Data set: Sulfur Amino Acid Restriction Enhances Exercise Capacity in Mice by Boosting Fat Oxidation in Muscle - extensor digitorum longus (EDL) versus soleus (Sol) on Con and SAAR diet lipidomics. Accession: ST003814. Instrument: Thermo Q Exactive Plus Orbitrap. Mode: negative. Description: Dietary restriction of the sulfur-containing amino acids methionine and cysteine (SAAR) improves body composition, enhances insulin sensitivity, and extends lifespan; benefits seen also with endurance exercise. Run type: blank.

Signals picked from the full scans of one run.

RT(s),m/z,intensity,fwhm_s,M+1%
676,301.863,3.4e4,64,-
676,604.495,2.3e4,9,-
676,864.444,1.8e4,29,-
676,403.197,1.8e4,27,-
676,235.134,1.7e4,34,-
676,261.775,1.7e4,10,-
676,454.018,1.7e4,7,-
676,233.861,1.6e4,12,-
676,271.082,1.5e4,13,-
678,622.305,2.5e4,9,-
678,240.871,2.3e4,116,-
678,339.290,2.1e4,14,-
678,463.234,1.9e4,14,-
678,781.588,1.8e4,17,-
678,761.311,1.6e4,17,-
679,239.060,3.4e4,13,-
679,519.297,1.9e4,94,-
679,319.879,1.4e4,10,-
681,820.187,3.9e4,10,72
681,758.973,3.0e4,43,-
681,293.249,1.9e4,7,-
681,343.213,1.5e4,19,-
681,215.165,1.4e4,33,-
681,734.950,1.3e4,9,-
682,620.307,3.6e4,9,-
682,501.408,2.9e4,9,-
682,528.427,2.9e4,11,-
682,463.416,2.5e4,19,-
682,301.826,1.9e4,17,-
682,243.197,1.5e4,42,-
682,755.653,1.5e4,19,-
683,626.274,5.1e4,11,48
683,359.878,2.5e4,40,-
683,257.686,1.8e4,50,-
683,598.470,1.8e4,10,-
683,215.010,1.6e4,19,-
685,535.473,5.9e4,17,40
685,687.570,2.4e4,13,-
685,761.937,2.0e4,17,-
686,255.102,4.3e4,33,-
